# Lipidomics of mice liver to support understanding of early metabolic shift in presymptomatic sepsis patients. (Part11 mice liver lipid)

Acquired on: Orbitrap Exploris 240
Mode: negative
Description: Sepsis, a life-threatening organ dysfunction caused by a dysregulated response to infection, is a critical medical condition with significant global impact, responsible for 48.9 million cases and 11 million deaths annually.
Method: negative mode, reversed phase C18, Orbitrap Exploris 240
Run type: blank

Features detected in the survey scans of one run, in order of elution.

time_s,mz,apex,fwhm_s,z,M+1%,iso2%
51,570.786,3.0e4,48,-,-,-
52,257.955,5.3e4,93,-,-,-
52,706.759,4.9e4,47,-,-,-
52,660.765,2.8e4,9,-,-,-
52,752.813,2.8e4,19,-,-,-
53,451.862,3.1e4,21,-,-,-
53,260.932,3.4e4,25,-,-,-
53,488.880,2.4e4,18,-,-,-
54,324.758,3.4e4,25,-,-,-
55,762.775,4.2e4,48,-,-,-
55,392.888,3.5e4,18,-,-,-
55,201.848,2.9e4,51,-,-,-
55,328.753,2.7e4,63,-,-,-
56,638.774,4.6e4,22,-,-,-
56,718.779,3.2e4,11,-,-,-
56,534.059,2.9e4,5,-,-,-
56,463.853,2.4e4,22,-,-,-
57,289.938,5.6e4,47,-,-,-
57,492.831,5.2e4,95,-,-,-
57,588.820,4.7e4,27,-,-,-
57,658.821,2.9e4,23,-,-,-
57,284.950,4.6e4,9,-,-,-
58,440.828,5.4e4,44,-,-,-
58,320.849,3.9e4,64,-,-,-
58,458.839,2.6e4,23,-,-,-
59,578.791,2.6e4,9,-,-,-
59,690.778,4.0e4,62,-,-,-
59,313.856,3.4e4,10,-,-,-
59,758.765,3.3e4,35,-,-,-
59,650.790,3.1e4,25,-,-,-
60,203.868,2.8e4,12,-,-,-
60,492.898,2.6e4,21,-,-,-
61,220.845,2.7e4,25,-,-,-
61,263.852,2.5e4,35,-,-,-
61,830.762,3.6e4,21,-,-,-
62,280.941,5.6e4,30,-,-,-
62,217.850,2.9e4,17,-,-,-
62,790.724,2.7e4,9,-,-,-
62,722.736,2.7e4,5,-,-,-
63,308.936,5.7e4,144,-,-,-
63,780.701,2.8e4,3,-,-,-
63,532.020,5.8e4,3,-,-,-
63,342.887,3.0e4,111,-,-,-
63,326.755,3.0e4,29,-,-,-
63,520.791,2.9e4,11,-,-,-
63,462.819,2.7e4,15,-,-,-
63,327.921,2.6e4,18,-,-,-
64,616.839,5.1e4,32,-,-,-
64,489.014,4.1e4,4,-,-,-
64,548.852,3.9e4,43,-,-,-
64,648.790,3.9e4,11,-,-,-
64,322.845,3.3e4,39,-,-,-
64,842.733,3.2e4,23,-,-,-
64,333.895,2.9e4,44,-,-,-
64,784.766,2.8e4,29,-,-,-
64,694.787,2.7e4,55,-,-,-
65,692.776,3.5e4,31,-,-,-
65,340.203,3.1e4,5,-,-,-
65,337.205,2.6e4,7,-,-,-
65,562.816,3.1e4,33,-,-,-
65,300.003,2.9e4,121,-,-,-
65,391.031,2.9e4,74,-,-,-
65,476.852,2.7e4,16,-,-,-
65,764.781,2.6e4,7,-,-,-
67,410.898,5.0e4,82,-,-,-
67,313.968,2.9e4,11,-,-,-
67,478.849,2.5e4,11,-,-,-
69,519.850,3.1e4,62,-,-,-
69,498.787,2.7e4,6,-,-,-
69,376.910,2.6e4,37,-,-,-
70,318.852,3.9e4,37,-,-,-
70,250.145,2.9e4,3,-,-,-
70,254.856,2.8e4,12,-,-,-
70,341.913,2.6e4,7,-,-,-
71,218.861,2.4e4,31,-,-,-
71,606.809,3.2e4,17,-,-,-
72,258.952,5.1e4,77,-,-,-
73,607.077,4.2e4,4,1,46,-
73,435.875,3.2e4,12,-,-,-
73,571.851,2.7e4,59,-,-,-
74,305.927,4.1e4,47,-,-,-
74,464.854,2.5e4,14,-,-,-
74,243.947,2.4e4,29,-,-,-
75,503.863,3.2e4,39,-,-,-
75,332.876,2.8e4,25,-,-,-
75,200.859,2.6e4,21,-,-,-
75,369.207,2.5e4,3,-,-,-
77,220.858,2.6e4,8,-,-,-
78,522.847,3.9e4,39,-,-,-
78,634.819,2.8e4,21,-,-,-
78,898.749,2.7e4,7,-,-,-
79,452.845,5.1e4,71,-,-,-
79,366.911,3.5e4,7,-,-,-
79,248.849,3.3e4,19,-,-,-
79,660.763,2.9e4,16,-,-,-
79,212.954,2.6e4,58,-,-,-
80,729.177,2.7e4,9,-,-,-
80,384.161,2.5e4,16,-,-,-
81,768.729,3.1e4,18,-,-,-
81,495.245,2.9e4,13,-,-,-
